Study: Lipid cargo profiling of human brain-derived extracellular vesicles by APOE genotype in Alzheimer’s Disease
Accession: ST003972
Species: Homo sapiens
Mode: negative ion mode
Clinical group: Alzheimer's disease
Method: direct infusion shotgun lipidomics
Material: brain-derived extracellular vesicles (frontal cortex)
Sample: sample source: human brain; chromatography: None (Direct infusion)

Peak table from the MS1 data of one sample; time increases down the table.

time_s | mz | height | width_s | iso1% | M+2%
91 | 742.334 | 3.5e4 | 12 | - | -
91 | 656.512 | 3.3e4 | 13 | - | -
91 | 914.507 | 3.1e4 | 2 | - | -
91 | 856.501 | 3.0e4 | 2 | - | -
91 | 654.365 | 3.0e4 | 4 | - | -
91 | 600.957 | 2.9e4 | 5 | - | -
91 | 733.260 | 2.9e4 | 9 | - | -
91 | 819.494 | 4.9e4 | 2 | - | -
91 | 868.537 | 4.8e4 | 2 | - | -
91 | 861.664 | 3.7e4 | 6 | - | -
91 | 709.443 | 3.5e4 | 14 | - | -
91 | 780.953 | 3.3e4 | 12 | - | -
91 | 898.547 | 3.2e4 | 5 | - | -
91 | 609.360 | 3.0e4 | 3 | - | -
91 | 930.537 | 2.5e4 | 3 | - | -
92 | 877.630 | 3.3e4 | 4 | - | -
92 | 842.629 | 3.1e4 | 7 | - | -
93 | 808.529 | 2.2e4 | 6 | - | -
93 | 574.146 | 2.1e4 | 4 | - | -
93 | 608.367 | 2.1e4 | 4 | - | -
94 | 890.935 | 2.5e4 | 4 | - | -
94 | 625.956 | 2.8e4 | 4 | - | -
94 | 797.519 | 2.4e4 | 4 | - | -
94 | 710.974 | 2.2e4 | 3 | - | -
94 | 652.394 | 2.1e4 | 4 | - | -
95 | 560.456 | 3.2e4 | 6 | - | -
95 | 833.933 | 1.9e4 | 5 | - | -
96 | 627.455 | 2.0e4 | 2 | - | -
97 | 867.934 | 3.6e4 | 2 | - | -
97 | 729.566 | 2.2e4 | 4 | - | -
98 | 671.467 | 2.6e4 | 3 | - | -
99 | 660.450 | 3.8e4 | 11 | - | -
99 | 862.611 | 2.6e4 | 6 | - | -
99 | 558.956 | 2.4e4 | 3 | - | -
99 | 873.680 | 2.8e4 | 3 | - | -
100 | 741.506 | 6.0e4 | 11 | - | -
100 | 850.645 | 4.3e4 | 5 | - | -
100 | 822.636 | 4.2e4 | 6 | - | -
100 | 698.288 | 4.0e4 | 10 | - | -
100 | 867.523 | 3.7e4 | 5 | - | -
100 | 793.560 | 3.5e4 | 7 | - | -
100 | 842.550 | 3.5e4 | 6 | - | -
100 | 780.953 | 2.9e4 | 6 | - | -
100 | 788.584 | 2.8e4 | 6 | - | -
100 | 862.638 | 7.8e4 | 4 | 72 | -
100 | 736.507 | 6.0e4 | 10 | - | -
100 | 745.560 | 5.6e4 | 3 | - | -
100 | 780.535 | 5.4e4 | 8 | - | -
100 | 658.573 | 5.2e4 | 6 | - | -
100 | 680.959 | 5.1e4 | 4 | - | -
100 | 889.675 | 5.0e4 | 5 | - | -
100 | 778.519 | 5.0e4 | 33 | - | -
100 | 818.550 | 4.6e4 | 8 | - | -
100 | 643.556 | 4.6e4 | 12 | - | -
100 | 798.565 | 4.4e4 | 3 | - | -
100 | 571.499 | 2.5e4 | 5 | - | -
101 | 734.944 | 7.0e4 | 11 | - | -
101 | 674.953 | 6.2e4 | 14 | - | -
101 | 817.937 | 5.8e4 | 7 | - | -
101 | 784.941 | 5.7e4 | 5 | - | -
101 | 602.531 | 5.6e4 | 5 | - | -
101 | 800.935 | 5.5e4 | 16 | - | -
101 | 808.529 | 5.3e4 | 5 | - | -
101 | 568.958 | 5.1e4 | 17 | - | -
101 | 808.934 | 4.9e4 | 4 | - | -
101 | 868.953 | 4.8e4 | 4 | - | -
101 | 701.948 | 4.8e4 | 7 | - | -
101 | 908.928 | 4.8e4 | 5 | - | -
101 | 697.612 | 4.7e4 | 7 | - | -
101 | 854.937 | 4.7e4 | 6 | - | -
101 | 850.933 | 4.6e4 | 7 | - | -
101 | 590.953 | 4.6e4 | 16 | - | -
101 | 640.950 | 4.6e4 | 6 | - | -
101 | 809.939 | 4.5e4 | 6 | - | -
101 | 600.957 | 4.4e4 | 8 | - | -
101 | 661.549 | 4.4e4 | 5 | - | -
101 | 865.505 | 4.3e4 | 10 | - | -
101 | 975.925 | 4.3e4 | 5 | - | -
101 | 899.532 | 4.2e4 | 4 | - | -
101 | 838.394 | 4.2e4 | 6 | - | -
101 | 790.941 | 4.1e4 | 5 | - | -
101 | 795.599 | 3.9e4 | 5 | - | -
101 | 742.499 | 3.9e4 | 13 | - | -
101 | 773.555 | 3.7e4 | 9 | - | -
101 | 589.499 | 3.6e4 | 10 | - | -
101 | 705.437 | 3.5e4 | 4 | - | -
101 | 797.519 | 3.4e4 | 8 | - | -
101 | 608.367 | 3.3e4 | 4 | - | -
101 | 743.443 | 3.2e4 | 5 | - | -
101 | 858.626 | 3.2e4 | 5 | - | -
104 | 619.417 | 7.7e4 | 13 | 64 | -
104 | 850.526 | 7.3e4 | 5 | - | -
104 | 911.567 | 7.3e4 | 5 | - | -
104 | 880.500 | 6.8e4 | 5 | - | -
104 | 559.143 | 6.8e4 | 7 | - | -
104 | 784.514 | 6.5e4 | 10 | - | -
104 | 760.553 | 6.0e4 | 8 | - | -
104 | 844.536 | 5.4e4 | 12 | - | -
104 | 819.520 | 5.3e4 | 4 | - | -
104 | 807.504 | 5.3e4 | 10 | - | -
104 | 974.791 | 5.2e4 | 6 | - | -
104 | 694.476 | 5.2e4 | 16 | - | -
104 | 650.944 | 5.1e4 | 5 | - | -
104 | 745.505 | 5.1e4 | 5 | - | -
104 | 671.467 | 4.9e4 | 6 | - | -
104 | 850.646 | 4.8e4 | 4 | - | -
104 | 627.533 | 4.8e4 | 8 | - | -
104 | 916.523 | 4.6e4 | 7 | - | -
104 | 805.523 | 4.5e4 | 17 | - | -
104 | 658.951 | 4.3e4 | 6 | - | -
104 | 655.565 | 4.2e4 | 9 | - | -
104 | 756.520 | 4.1e4 | 16 | - | -
104 | 742.335 | 4.0e4 | 14 | - | -
104 | 874.611 | 3.7e4 | 12 | - | -
104 | 654.306 | 3.4e4 | 12 | - | -
104 | 782.536 | 6.8e4 | 10 | - | -
104 | 835.628 | 6.0e4 | 5 | - | -
104 | 900.626 | 5.8e4 | 7 | - | -
104 | 723.518 | 5.2e4 | 2 | - | -
104 | 894.627 | 4.8e4 | 3 | - | -
104 | 746.515 | 4.7e4 | 5 | - | -
104 | 674.369 | 4.6e4 | 17 | - | -
104 | 867.934 | 4.3e4 | 4 | - | -
104 | 668.577 | 4.2e4 | 9 | - | -
104 | 678.364 | 3.8e4 | 6 | - | -
104 | 594.380 | 3.8e4 | 6 | - | -
105 | 851.530 | 4.1e4 | 6 | - | -
105 | 877.629 | 3.5e4 | 13 | - | -
106 | 564.331 | 5.2e4 | 5 | - | -
106 | 710.974 | 4.6e4 | 7 | - | -
106 | 800.509 | 4.3e4 | 12 | - | -
106 | 733.260 | 4.1e4 | 6 | - | -
106 | 743.444 | 3.6e4 | 4 | - | -
106 | 812.510 | 3.6e4 | 4 | - | -
106 | 740.446 | 3.1e4 | 6 | - | -
106 | 618.551 | 2.8e4 | 5 | - | -
106 | 625.946 | 6.0e4 | 3 | - | -
106 | 560.456 | 4.1e4 | 6 | - | -
107 | 608.953 | 5.3e4 | 3 | - | -
107 | 701.948 | 5.2e4 | 7 | - | -
107 | 859.936 | 5.1e4 | 6 | - | -
107 | 700.941 | 4.9e4 | 13 | - | -
107 | 724.950 | 4.4e4 | 45 | - | -
107 | 568.958 | 4.2e4 | 3 | - | -
107 | 593.956 | 4.1e4 | 4 | - | -
107 | 988.848 | 3.9e4 | 7 | - | -
107 | 908.929 | 3.8e4 | 2 | - | -
107 | 751.006 | 3.5e4 | 5 | - | -
107 | 902.607 | 3.5e4 | 3 | - | -
107 | 710.449 | 3.5e4 | 3 | - | -
107 | 850.932 | 3.1e4 | 4 | - | -
107 | 656.513 | 3.0e4 | 5 | - | -
109 | 868.953 | 3.7e4 | 5 | - | -
109 | 585.455 | 3.1e4 | 6 | - | -
109 | 650.944 | 2.7e4 | 4 | - | -
109 | 609.803 | 2.3e4 | 4 | - | -
109 | 750.938 | 4.3e4 | 10 | - | -
111 | 810.947 | 4.1e4 | 6 | - | -
111 | 658.951 | 4.0e4 | 4 | - | -
111 | 697.413 | 3.4e4 | 7 | - | -
111 | 780.953 | 2.9e4 | 2 | - | -
111 | 699.480 | 3.7e4 | 13 | 84 | -
111 | 856.501 | 3.6e4 | 3 | - | -
113 | 609.360 | 4.0e4 | 24 | - | -
113 | 867.524 | 3.7e4 | 3 | - | -
113 | 825.581 | 7.2e4 | 10 | - | -
113 | 859.532 | 6.3e4 | 6 | - | -
113 | 794.570 | 5.6e4 | 9 | - | -
113 | 905.660 | 5.6e4 | 17 | - | -
113 | 733.260 | 4.9e4 | 2 | - | -
113 | 912.571 | 4.5e4 | 4 | - | -
113 | 740.539 | 4.3e4 | 20 | - | -
113 | 631.510 | 3.7e4 | 5 | - | -
113 | 950.535 | 3.6e4 | 9 | - | -
113 | 800.508 | 3.5e4 | 3 | - | -
113 | 804.541 | 3.3e4 | 4 | - | -
113 | 799.568 | 3.2e4 | 4 | - | -
113 | 743.489 | 3.1e4 | 5 | - | -
113 | 709.443 | 3.0e4 | 6 | - | -
114 | 863.641 | 4.8e4 | 10 | - | -
114 | 807.504 | 4.7e4 | 14 | - | -
114 | 602.531 | 3.9e4 | 10 | - | -
114 | 850.637 | 2.9e4 | 4 | - | -
114 | 861.664 | 4.0e4 | 7 | - | -
114 | 783.538 | 2.9e4 | 5 | - | -
116 | 780.953 | 5.2e4 | 4 | - | -
116 | 655.509 | 7.5e4 | 5 | - | -
116 | 850.667 | 5.6e4 | 9 | - | -
116 | 584.519 | 5.4e4 | 4 | - | -
116 | 877.676 | 5.1e4 | 7 | - | -
116 | 694.476 | 4.3e4 | 7 | - | -
116 | 763.512 | 3.9e4 | 4 | - | -
116 | 687.609 | 3.4e4 | 5 | - | -
117 | 843.597 | 7.7e4 | 9 | - | -
117 | 901.548 | 7.7e4 | 4 | 73 | -
117 | 686.271 | 7.7e4 | 9 | 95 | -
117 | 772.552 | 7.7e4 | 4 | - | -
117 | 565.440 | 7.3e4 | 11 | - | -
117 | 626.530 | 7.2e4 | 5 | 61 | -
117 | 914.642 | 7.2e4 | 4 | - | -
117 | 778.541 | 7.0e4 | 4 | 57 | 77
117 | 872.677 | 6.9e4 | 5 | - | -
117 | 917.543 | 6.9e4 | 9 | - | -
117 | 836.398 | 6.9e4 | 7 | - | -
117 | 821.519 | 6.8e4 | 5 | - | -
117 | 934.541 | 6.8e4 | 5 | - | -
117 | 696.375 | 6.6e4 | 7 | - | -
117 | 832.516 | 6.6e4 | 8 | - | -
117 | 949.532 | 6.5e4 | 9 | - | -
117 | 780.571 | 6.4e4 | 5 | - | -
117 | 759.520 | 6.3e4 | 10 | - | -
117 | 754.540 | 6.1e4 | 5 | - | -
117 | 564.586 | 6.1e4 | 14 | - | -
117 | 900.529 | 6.0e4 | 10 | - | -
117 | 918.666 | 5.9e4 | 10 | - | -
117 | 698.288 | 5.7e4 | 9 | - | -
117 | 827.495 | 5.7e4 | 4 | - | -
117 | 783.468 | 5.6e4 | 5 | - | -
117 | 949.568 | 5.5e4 | 5 | - | -
117 | 742.334 | 5.5e4 | 6 | - | -
117 | 659.540 | 5.4e4 | 3 | - | -
117 | 736.406 | 5.4e4 | 7 | - | -
117 | 746.515 | 5.3e4 | 10 | - | -
117 | 798.532 | 5.3e4 | 8 | - | -
117 | 819.520 | 5.1e4 | 11 | - | -
117 | 795.520 | 4.9e4 | 3 | - | -
117 | 868.537 | 4.9e4 | 10 | - | -
117 | 745.505 | 4.9e4 | 18 | - | -
117 | 898.547 | 4.7e4 | 4 | - | -
117 | 854.522 | 4.6e4 | 12 | - | -
117 | 585.436 | 4.6e4 | 25 | - | -
117 | 710.624 | 4.5e4 | 8 | - | -
117 | 842.628 | 4.4e4 | 8 | - | -
117 | 723.518 | 4.4e4 | 7 | - | -
117 | 826.491 | 4.3e4 | 17 | - | -
117 | 742.499 | 4.3e4 | 12 | - | -
117 | 602.177 | 4.3e4 | 25 | - | -
117 | 653.387 | 4.3e4 | 9 | - | -
117 | 817.937 | 4.2e4 | 5 | - | -
117 | 654.364 | 4.2e4 | 3 | - | -
117 | 608.322 | 4.1e4 | 25 | - | -
117 | 825.309 | 4.0e4 | 25 | - | -
117 | 916.522 | 3.9e4 | 6 | - | -
117 | 729.228 | 3.7e4 | 5 | 89 | -
117 | 904.952 | 3.4e4 | 8 | - | -
117 | 651.478 | 7.9e4 | 8 | - | -
117 | 808.514 | 7.7e4 | 5 | - | -
117 | 728.563 | 7.6e4 | 7 | 44 | -
117 | 846.662 | 7.3e4 | 7 | - | -
117 | 898.511 | 6.6e4 | 10 | - | -
117 | 771.519 | 6.6e4 | 9 | 60 | -
117 | 578.276 | 6.4e4 | 4 | - | -
117 | 701.533 | 6.3e4 | 12 | - | -
117 | 856.537 | 6.2e4 | 4 | - | -
117 | 902.607 | 6.2e4 | 6 | - | -
117 | 821.537 | 5.6e4 | 7 | - | -
117 | 784.515 | 5.6e4 | 4 | - | -
117 | 575.958 | 5.2e4 | 10 | - | -
117 | 710.472 | 5.1e4 | 10 | 88 | -
117 | 812.583 | 5.1e4 | 17 | - | -
117 | 650.369 | 5.1e4 | 4 | - | -
117 | 867.523 | 5.0e4 | 3 | - | -
117 | 670.593 | 5.0e4 | 9 | - | -
117 | 769.505 | 4.9e4 | 26 | - | -
117 | 908.927 | 4.8e4 | 9 | - | -
117 | 846.531 | 4.6e4 | 3 | - | -
117 | 556.305 | 4.5e4 | 6 | - | -
117 | 912.570 | 4.4e4 | 4 | - | -
117 | 752.502 | 4.4e4 | 23 | - | -
117 | 812.510 | 4.2e4 | 8 | - | -
117 | 594.343 | 4.2e4 | 24 | - | -
117 | 697.612 | 4.2e4 | 4 | - | -
117 | 776.437 | 4.1e4 | 4 | - | -
117 | 830.520 | 4.1e4 | 6 | - | -
117 | 988.847 | 3.8e4 | 6 | - | -
117 | 730.956 | 3.6e4 | 4 | - | -
117 | 845.632 | 3.5e4 | 6 | - | -
118 | 739.006 | 7.7e4 | 4 | - | -
118 | 973.787 | 7.0e4 | 12 | 60 | -
118 | 814.526 | 5.1e4 | 27 | - | -
118 | 668.380 | 4.2e4 | 21 | - | -
118 | 890.935 | 4.1e4 | 5 | - | -
118 | 614.530 | 3.0e4 | 7 | - | -
118 | 782.499 | 3.7e4 | 5 | - | -
118 | 865.505 | 3.7e4 | 11 | - | -
121 | 723.519 | 4.1e4 | 3 | - | -
121 | 700.941 | 3.9e4 | 6 | - | -
121 | 622.374 | 3.3e4 | 3 | - | -
121 | 898.547 | 3.2e4 | 3 | - | -
121 | 667.763 | 2.7e4 | 6 | - | -
124 | 740.013 | 5.2e4 | 15 | - | -
124 | 698.288 | 5.0e4 | 6 | - | -
124 | 958.923 | 3.9e4 | 6 | - | -
124 | 625.946 | 3.9e4 | 5 | - | -
124 | 660.451 | 3.5e4 | 3 | - | -
124 | 715.006 | 3.4e4 | 4 | - | -
124 | 558.956 | 3.2e4 | 4 | - | -
124 | 594.381 | 3.1e4 | 4 | - | -
124 | 658.952 | 3.1e4 | 5 | - | -
124 | 678.364 | 2.7e4 | 4 | - | -
125 | 590.953 | 2.4e4 | 4 | - | -
126 | 558.595 | 7.3e4 | 6 | - | -
126 | 925.929 | 5.1e4 | 12 | - | -
126 | 643.556 | 4.9e4 | 8 | - | -
126 | 874.611 | 4.5e4 | 7 | - | -
126 | 867.524 | 4.3e4 | 6 | - | -
126 | 699.480 | 4.2e4 | 7 | - | -
126 | 720.862 | 4.0e4 | 7 | - | -
126 | 752.561 | 3.9e4 | 8 | - | -
126 | 659.540 | 3.7e4 | 18 | - | -
126 | 583.289 | 3.6e4 | 9 | - | -
126 | 805.523 | 3.6e4 | 9 | - | -
126 | 656.513 | 3.4e4 | 10 | - | -
126 | 742.335 | 3.3e4 | 4 | - | -
126 | 794.426 | 3.2e4 | 3 | - | -
126 | 686.605 | 5.8e4 | 7 | 71 | -
126 | 714.303 | 5.4e4 | 7 | - | -
126 | 600.957 | 4.1e4 | 4 | - | -
126 | 668.577 | 3.9e4 | 10 | - | -
126 | 910.941 | 3.5e4 | 39 | - | -
126 | 654.364 | 3.0e4 | 5 | - | -
126 | 625.956 | 2.8e4 | 5 | - | -
127 | 821.633 | 7.6e4 | 5 | - | -
127 | 774.967 | 7.5e4 | 7 | - | -
127 | 792.557 | 7.2e4 | 4 | - | -
127 | 651.478 | 7.2e4 | 6 | - | -
127 | 875.660 | 7.0e4 | 4 | - | -
127 | 822.564 | 6.3e4 | 8 | - | -
127 | 851.566 | 6.1e4 | 5 | - | -
127 | 852.508 | 5.5e4 | 5 | - | -
127 | 842.550 | 5.3e4 | 8 | - | -
127 | 780.570 | 5.2e4 | 7 | - | -
127 | 735.523 | 4.6e4 | 8 | - | -
127 | 780.534 | 4.6e4 | 7 | - | -
127 | 670.593 | 4.6e4 | 9 | - | -
127 | 918.666 | 4.5e4 | 12 | - | -
127 | 725.479 | 4.4e4 | 5 | - | -
127 | 850.638 | 4.4e4 | 4 | - | -
127 | 752.502 | 4.2e4 | 11 | - | -
127 | 812.510 | 4.1e4 | 3 | - | -
127 | 818.551 | 4.0e4 | 7 | - | -
127 | 602.177 | 3.9e4 | 7 | - | -
127 | 710.974 | 3.7e4 | 5 | - | -
127 | 729.228 | 3.6e4 | 4 | 123 | -
127 | 690.947 | 3.5e4 | 21 | - | -
127 | 842.629 | 3.3e4 | 8 | - | -
127 | 743.489 | 3.3e4 | 7 | - | -
127 | 868.609 | 3.1e4 | 3 | - | -
127 | 609.360 | 3.0e4 | 5 | - | -
127 | 696.609 | 6.7e4 | 4 | - | -
127 | 861.664 | 5.0e4 | 5 | - | -
127 | 560.456 | 4.9e4 | 9 | - | -
127 | 584.519 | 4.7e4 | 4 | - | -
127 | 694.476 | 4.4e4 | 8 | - | -
127 | 659.521 | 4.2e4 | 7 | - | -
127 | 603.478 | 3.9e4 | 10 | - | -
127 | 986.938 | 3.1e4 | 4 | - | -
131 | 780.953 | 3.9e4 | 5 | - | -
131 | 750.938 | 3.3e4 | 5 | - | -
131 | 858.930 | 3.2e4 | 5 | - | -
131 | 902.549 | 2.8e4 | 7 | - | -
131 | 710.953 | 2.6e4 | 6 | - | -
131 | 826.559 | 4.6e4 | 11 | - | -
131 | 600.957 | 3.5e4 | 3 | - | -
131 | 625.946 | 3.2e4 | 3 | - | -
131 | 660.450 | 2.7e4 | 5 | - | -
131 | 674.369 | 2.7e4 | 4 | - | -
131 | 794.952 | 2.2e4 | 6 | - | -
132 | 608.367 | 4.0e4 | 13 | - | -
132 | 594.342 | 3.0e4 | 6 | - | -
132 | 756.520 | 2.9e4 | 5 | - | -
132 | 678.364 | 2.7e4 | 5 | - | -
132 | 700.941 | 2.6e4 | 12 | - | -
132 | 817.506 | 2.2e4 | 3 | - | -
132 | 624.353 | 2.1e4 | 6 | - | -
133 | 986.938 | 2.8e4 | 2 | - | -
133 | 640.949 | 2.1e4 | 7 | - | -
133 | 710.472 | 4.8e4 | 4 | - | -
133 | 609.360 | 3.5e4 | 6 | - | -
133 | 678.400 | 3.5e4 | 4 | - | -
133 | 682.395 | 3.5e4 | 3 | - | -
133 | 671.467 | 3.4e4 | 9 | - | -
133 | 868.537 | 3.4e4 | 8 | - | -
133 | 877.630 | 3.3e4 | 3 | - | -
133 | 890.935 | 3.3e4 | 15 | - | -
133 | 742.499 | 3.2e4 | 11 | - | -
133 | 741.506 | 3.2e4 | 10 | - | -
133 | 664.349 | 3.1e4 | 5 | - | -
133 | 915.645 | 3.1e4 | 5 | - | -
133 | 774.946 | 2.8e4 | 6 | - | -
133 | 867.933 | 2.8e4 | 8 | - | -
133 | 821.859 | 2.7e4 | 11 | - | -
133 | 990.928 | 2.6e4 | 7 | - | -
133 | 556.306 | 2.6e4 | 6 | - | -
134 | 568.958 | 3.3e4 | 11 | - | -
134 | 699.982 | 3.3e4 | 6 | - | -
135 | 859.532 | 4.5e4 | 6 | - | -
135 | 627.533 | 3.2e4 | 5 | - | -
135 | 808.530 | 2.3e4 | 4 | - | -
135 | 669.760 | 2.3e4 | 5 | - | -
